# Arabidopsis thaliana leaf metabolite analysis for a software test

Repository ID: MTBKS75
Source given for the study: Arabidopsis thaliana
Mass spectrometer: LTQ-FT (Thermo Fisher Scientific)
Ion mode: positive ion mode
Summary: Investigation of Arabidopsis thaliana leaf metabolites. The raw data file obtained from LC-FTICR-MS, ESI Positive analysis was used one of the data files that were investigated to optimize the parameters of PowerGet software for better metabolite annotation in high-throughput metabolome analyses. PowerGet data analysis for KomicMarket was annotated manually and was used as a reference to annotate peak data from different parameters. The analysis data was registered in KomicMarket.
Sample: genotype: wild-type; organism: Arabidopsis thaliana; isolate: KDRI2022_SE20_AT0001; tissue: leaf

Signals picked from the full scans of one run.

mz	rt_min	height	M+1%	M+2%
740.422	36.35	2.1e5	35	-
826.496	36.39	8.9e5	45	11
809.469	36.39	4.3e5	50	11
831.451	36.39	2.5e5	51	13
826.477	36.39	2.1e5	42	11
826.448	36.39	1.2e5	41	-
235.181	36.50	2.0e5	-	-
698.412	36.53	4.0e5	40	9
703.367	36.53	2.5e5	36	8
663.375	36.53	1.5e5	47	-
1030.597	36.53	1.1e5	69	-
920.523	36.76	1.6e5	49	15
378.036	36.84	1.8e5	14	29
872.538	36.84	1.1e5	44	9
1046.592	36.87	3.9e5	60	21
1030.570	36.87	1.7e5	30	10
1051.548	36.87	1.6e5	58	22
1046.567	36.87	1.4e5	55	-
847.447	36.99	7.1e5	50	14
842.472	36.99	4.9e5	46	13
825.447	36.99	4.4e5	51	12
847.428	36.99	1.8e5	47	18
842.514	36.99	1.5e5	39	-
432.209	36.99	1.1e5	28	-
842.491	37.03	2.1e6	49	12
825.465	37.03	1.8e6	48	13
842.441	37.03	2.9e5	35	-
663.411	37.03	1.5e5	55	10
807.454	37.03	1.1e5	45	-
954.545	37.15	1.4e6	54	17
937.518	37.15	1.3e6	52	18
954.521	37.15	4.1e5	51	14
937.496	37.15	3.9e5	58	15
775.464	37.15	3.7e5	45	11
959.500	37.15	3.5e5	50	16
1029.566	37.15	2.4e5	58	20
937.455	37.15	2.1e5	54	15
613.411	37.15	1.8e5	33	-
954.480	37.19	2.7e5	50	19
376.038	37.23	2.3e5	16	-
235.181	37.27	2.1e5	-	-
932.524	37.27	1.9e5	42	-
983.560	37.38	1.4e5	54	18
672.417	37.43	1.8e5	30	-
1000.586	37.58	4.5e5	58	18
235.181	37.58	2.1e5	19	-
1005.542	37.58	1.6e5	54	18
1000.561	37.58	1.4e5	57	18
824.480	37.66	3.2e5	47	11
235.181	37.66	2.1e5	19	-
807.453	37.66	1.4e5	46	9
829.436	37.66	1.3e5	37	10
874.517	37.74	1.1e5	58	12
965.549	37.78	1.6e5	-	-
332.280	37.93	3.0e5	-	-
724.428	38.00	1.2e6	39	9
729.383	38.00	4.0e5	47	12
689.391	38.00	3.4e5	51	14
707.401	38.00	3.3e5	35	-
724.413	38.00	2.2e5	38	-
840.512	38.04	3.5e5	44	12
823.485	38.04	1.5e5	34	-
845.467	38.04	1.4e5	54	13
332.280	38.19	3.3e5	20	-
332.280	38.27	1.6e5	9	-
376.306	38.30	3.0e5	21	-
1016.582	38.30	2.2e5	47	17
724.428	38.34	1.1e6	40	9
689.390	38.34	7.3e5	45	11
729.383	38.34	5.0e5	45	13
724.413	38.34	2.5e5	40	9
689.377	38.34	1.5e5	44	-
235.181	38.40	2.0e5	-	-
837.501	38.40	1.4e5	44	-
854.527	38.44	2.6e5	47	-
1000.561	38.56	2.1e5	54	17
1000.515	38.56	1.1e5	52	15
1000.587	38.59	6.5e5	56	15
824.481	38.59	4.2e5	48	12
1005.543	38.59	2.2e5	55	19
829.436	38.59	1.4e5	43	-
983.535	38.63	1.0e5	62	14
983.560	38.68	4.1e5	59	20
807.454	38.68	2.8e5	46	11
965.549	38.68	1.2e5	47	-
856.507	38.72	1.5e6	46	12
839.481	38.72	8.6e5	44	12
861.463	38.72	4.8e5	50	14
856.488	38.72	3.3e5	43	10
677.427	38.72	2.0e5	46	-
839.461	38.72	1.6e5	46	12
768.454	38.88	2.0e5	38	10
1078.619	38.92	1.5e5	64	22
874.518	38.92	1.2e5	42	14
870.523	38.96	6.3e5	44	12
810.501	38.96	5.3e5	50	14
853.496	38.96	4.7e5	49	4
793.475	38.96	2.7e5	46	8
815.457	38.96	2.4e5	45	11
875.479	38.96	2.3e5	54	17
870.503	38.96	1.7e5	46	-
853.477	38.96	1.2e5	-	-
235.181	39.00	2.1e5	21	-
840.512	39.08	3.9e5	43	13
845.467	39.08	2.0e5	47	16
823.485	39.08	1.8e5	51	11
235.181	39.08	1.8e5	-	-
742.438	39.26	1.9e5	42	9
726.443	39.26	1.9e5	35	7
731.399	39.26	1.6e5	46	10
691.406	39.26	1.2e5	39	-
235.181	39.44	2.1e5	18	-
807.454	39.50	1.4e5	39	11
833.468	39.50	1.2e5	52	19
824.481	39.50	1.2e5	50	-
810.501	39.53	1.5e6	49	13
815.457	39.53	7.5e5	47	11
775.464	39.53	3.9e5	44	9
793.475	39.53	3.4e5	43	10
810.483	39.53	3.2e5	50	12
677.391	39.53	2.3e5	45	-
828.512	39.53	2.1e5	45	13
810.455	39.53	2.0e5	43	14
815.439	39.53	1.7e5	46	13
235.181	39.66	2.0e5	21	-
856.507	39.70	1.7e6	46	11
839.481	39.70	1.1e6	46	12
861.463	39.70	5.6e5	53	13
856.488	39.70	4.2e5	42	11
839.461	39.70	2.6e5	46	8
856.455	39.70	2.3e5	36	-
677.427	39.70	1.6e5	40	-
861.443	39.70	1.3e5	48	12
793.475	39.85	3.6e5	36	10
988.535	39.93	3.8e5	-	-
987.507	39.93	1.6e5	56	18
987.463	39.93	1.2e5	58	17
965.548	40.01	4.8e6	59	22
803.496	40.01	1.4e6	47	11
641.443	40.01	1.3e6	39	6
966.530	40.01	8.8e5	34	8
803.478	40.01	2.7e5	41	13
482.769	40.01	2.4e5	30	-
482.758	40.01	2.3e5	36	-
641.431	40.01	2.1e5	37	-
965.485	40.05	1.2e6	53	18
482.769	40.05	2.5e5	7	-
982.576	40.13	2.1e6	60	21
987.532	40.13	7.3e5	-	-
982.552	40.13	5.8e5	54	19
982.508	40.13	4.1e5	52	18
376.040	40.13	1.6e5	15	-
989.538	40.13	1.4e5	-	-
761.409	40.25	1.2e5	32	-
677.391	40.36	1.6e5	41	11
856.507	40.39	2.3e5	47	12
1037.568	40.46	1.7e5	50	15
1032.613	40.49	3.6e5	58	21
1032.585	40.49	1.1e5	58	18
852.512	40.53	1.2e5	49	10
810.501	40.63	1.7e6	48	12
815.457	40.63	9.0e5	50	13
793.475	40.63	7.5e5	39	9
815.439	40.63	1.9e5	51	11
775.465	40.63	1.8e5	47	9
378.036	40.63	1.6e5	-	-
814.533	40.63	1.4e5	-	-
893.490	40.63	1.4e5	53	18
631.422	40.63	1.3e5	44	14
810.483	40.66	3.6e5	53	14
888.534	40.66	3.1e5	52	12
793.457	40.66	1.2e5	39	-
810.523	40.66	1.2e5	43	-
949.555	40.72	2.0e5	54	20
984.592	40.72	1.7e5	57	18
826.496	40.75	3.2e5	49	9
809.470	40.75	1.3e5	-	-
1000.587	40.86	6.3e5	58	18
965.550	40.86	3.8e5	60	19
1000.562	40.86	2.1e5	52	18
1005.543	40.86	2.0e5	58	16
867.476	40.86	1.3e5	53	-
947.539	40.86	1.2e5	59	-
1000.515	40.86	1.1e5	51	17
965.526	40.86	1.0e5	56	24
764.451	40.90	2.1e5	46	12
868.544	40.98	2.1e5	51	11
870.450	40.98	1.5e5	38	13
887.477	41.02	1.8e5	52	13
793.475	41.11	1.2e6	38	9
815.457	41.11	1.0e6	48	12
810.483	41.11	4.6e5	50	13
856.508	41.11	3.5e5	44	10
810.455	41.11	2.8e5	40	11
839.481	41.11	1.5e5	46	14
810.523	41.11	1.3e5	46	14
810.502	41.15	2.0e6	48	13
815.439	41.15	2.2e5	51	13
793.457	41.15	2.0e5	38	-
631.422	41.15	1.3e5	43	-
815.409	41.15	1.3e5	42	11
775.465	41.15	1.2e5	43	-
838.497	41.15	1.1e5	54	62
752.460	41.24	1.4e6	42	10
717.422	41.24	1.1e6	40	9
757.415	41.24	6.4e5	45	11
752.443	41.24	2.1e5	44	9
717.407	41.24	2.0e5	41	10
757.399	41.24	1.2e5	41	10
826.497	41.28	1.9e5	44	-
235.181	41.35	2.1e5	-	-
1014.603	41.38	1.5e5	65	19
1018.598	41.42	1.0e5	55	14
888.534	41.46	3.0e5	47	15
893.490	41.46	1.7e5	43	11
885.542	41.50	3.0e5	29	6
889.494	41.50	2.9e5	52	14
884.518	41.50	1.5e5	47	14
856.508	41.58	1.5e5	43	-
808.486	41.61	2.2e5	49	-
813.442	41.61	1.3e5	48	-
791.459	41.61	1.3e5	49	-
884.539	41.65	6.5e5	-	-
867.512	41.65	4.1e5	48	12
982.577	41.65	3.7e5	58	17
965.550	41.65	2.4e5	56	18
987.532	41.65	1.8e5	51	16
867.492	41.65	1.0e5	55	-
810.502	41.81	4.1e5	44	12
815.457	41.81	3.7e5	45	10
235.181	41.81	2.1e5	-	-
793.475	41.81	2.0e5	41	10
770.470	41.84	1.3e5	30	-
235.181	41.88	1.8e5	-	-
838.497	41.88	1.8e5	44	9
821.470	41.88	1.1e5	50	13
1019.558	41.92	4.8e5	57	18
1014.603	41.95	1.3e6	61	21
997.576	41.95	4.9e5	52	18
1014.577	41.95	4.3e5	55	19
1014.530	41.95	3.2e5	53	17
835.523	41.95	2.3e5	53	15
997.552	41.95	1.7e5	52	16
673.469	41.95	1.3e5	46	-
1019.532	41.95	1.3e5	52	17
838.533	42.03	2.2e5	-	-
812.518	42.07	1.1e5	46	-
235.181	42.11	2.0e5	21	-
1123.681	42.14	1.9e5	65	25
798.452	42.18	6.1e5	26	4
792.513	42.18	2.8e5	39	-
797.400	42.18	1.5e5	55	16
792.447	42.21	7.2e5	35	7
798.434	42.21	1.4e5	28	-
792.415	42.25	1.5e5	35	-
775.484	42.29	6.8e5	47	-
387.737	42.29	2.2e5	25	-
776.396	42.29	1.4e5	24	-
613.413	42.32	2.4e6	26	6
775.448	42.32	2.4e6	47	12
613.401	42.32	4.6e5	31	6
387.728	42.32	2.6e5	31	-
387.721	42.32	2.4e5	33	-
306.707	42.32	1.1e5	-	-
775.464	42.36	1.7e7	33	9
387.733	42.36	7.9e5	28	-
613.390	42.36	2.7e5	26	6
387.724	42.36	1.5e5	52	-
258.493	42.36	1.4e5	-	-
778.477	42.39	2.9e5	19	-
613.428	42.43	2.7e5	-	-
792.492	42.47	4.1e6	46	11
792.475	42.47	9.9e5	42	9
797.430	42.47	2.8e5	-	-
396.247	42.47	1.5e5	-	-
797.448	42.50	1.2e6	-	-
235.181	42.58	2.2e5	21	-
803.497	42.58	1.3e5	45	12
842.529	42.61	3.8e5	48	13
806.481	42.61	2.0e5	59	-
806.498	42.64	1.1e6	49	12
838.534	42.64	5.2e5	47	14
843.489	42.68	2.0e5	44	15
838.514	42.68	1.4e5	41	-
824.518	42.78	1.3e5	47	-
854.528	42.81	2.8e5	44	16
794.507	42.81	1.4e5	-	-
760.472	42.81	1.1e5	-	-
842.528	42.91	6.4e5	45	12
847.483	42.91	5.2e5	47	14
847.464	42.91	1.3e5	51	18
842.509	42.91	1.3e5	51	17
886.555	43.04	1.5e5	43	13
789.441	43.07	1.1e5	44	-
884.539	43.11	1.1e5	51	38
810.502	43.14	9.2e5	48	13
759.469	43.14	3.6e5	51	14
815.457	43.14	3.4e5	48	11
794.506	43.14	2.3e5	40	10
810.483	43.14	1.8e5	49	12
799.462	43.14	1.3e5	49	13
677.391	43.14	1.2e5	43	-
916.565	43.24	2.8e5	43	15
813.441	43.24	2.1e5	52	-
808.485	43.24	1.7e5	44	-
921.520	43.31	1.2e5	49	21
235.181	43.42	2.1e5	-	-
828.512	43.42	1.6e5	42	9
824.518	43.46	4.7e5	47	14
829.473	43.46	2.3e5	45	13
807.491	43.49	1.6e5	43	-
824.500	43.49	1.2e5	52	15
1016.619	43.52	1.7e5	63	20
843.488	43.59	6.3e5	49	12
843.470	43.59	1.4e5	49	18
821.506	43.63	4.1e5	48	14
838.514	43.63	3.0e5	47	12
838.483	43.63	1.7e5	44	8
726.444	43.63	1.6e5	39	7
838.533	43.67	1.2e6	48	12
1046.629	43.67	3.7e5	59	18
1051.585	43.67	1.3e5	58	23
235.181	43.70	1.9e5	-	-
235.181	43.78	2.2e5	22	-
235.181	43.88	2.1e5	22	-
792.491	43.96	7.7e5	45	11
797.446	43.96	5.2e5	47	14
775.464	43.96	3.4e5	45	12
792.473	43.96	1.4e5	39	9
829.454	44.13	2.8e5	42	11
824.517	44.16	2.7e6	52	15
824.499	44.16	7.5e5	50	-
824.469	44.16	4.4e5	45	11
645.437	44.16	3.7e5	43	6
829.423	44.16	1.6e5	38	-
613.411	44.16	1.4e5	28	-
412.259	44.16	1.0e5	52	-
1032.613	44.28	1.1e5	59	25
829.472	44.35	1.3e6	44	11
807.491	44.35	7.4e5	50	14
824.540	44.35	1.9e5	49	-
807.473	44.35	1.5e5	54	14
836.517	44.52	1.5e5	48	-
900.534	44.55	1.9e5	48	15
842.528	44.66	1.7e5	44	12
235.181	44.72	2.2e5	17	-
1032.613	44.72	1.1e5	56	20
378.036	44.79	1.6e5	-	-
609.282	44.79	1.3e5	28	5
235.181	44.91	2.2e5	18	-
845.504	44.97	2.4e5	46	13
840.549	44.97	2.3e5	47	13
841.473	44.97	1.4e5	52	12
940.566	45.09	1.5e5	54	18
923.539	45.09	1.0e5	54	21
875.516	45.16	2.3e5	49	15
870.561	45.20	3.2e5	44	12
820.522	45.27	3.2e6	49	14
825.479	45.27	1.4e6	53	14
821.509	45.30	3.7e5	-	-
825.461	45.30	3.2e5	-	-
803.479	45.37	1.3e6	40	11
641.444	45.37	1.2e6	38	6
803.452	45.37	7.3e5	33	8
803.518	45.37	3.2e5	-	-
641.431	45.37	2.2e5	40	7
803.497	45.41	5.4e6	45	12
401.749	45.41	2.1e5	8	-
820.505	45.48	7.7e5	-	-
820.475	45.48	4.4e5	37	-
825.429	45.48	2.0e5	50	13
826.464	45.48	1.7e5	-	-
401.752	45.48	1.2e5	-	-
822.512	45.48	1.1e5	-	-
235.181	45.52	1.6e5	-	-
838.535	45.59	3.4e5	44	12
838.517	45.59	1.1e5	42	-
235.181	45.66	2.1e5	-	-
826.533	45.69	4.6e5	-	-
831.488	45.69	2.8e5	46	12
826.514	45.69	1.2e5	48	12
822.539	45.72	2.5e5	54	15
787.501	45.72	2.0e5	52	16
827.494	45.72	1.6e5	47	12
842.528	45.81	3.1e5	45	13
827.536	45.81	2.2e5	-	-
825.501	45.81	1.1e5	-	-
856.524	45.83	2.9e5	50	13
856.544	45.86	1.2e6	48	12
861.499	45.86	8.5e5	52	17
861.480	45.86	2.0e5	55	19
856.491	45.86	1.6e5	40	11
645.437	45.86	1.2e5	47	-
809.507	45.86	1.1e5	50	15
861.446	45.86	1.1e5	48	17
986.607	45.95	1.2e5	60	18
235.181	46.00	2.2e5	-	-
841.473	46.00	1.9e5	45	11
836.517	46.00	1.3e5	51	-
710.448	46.13	7.0e5	41	10
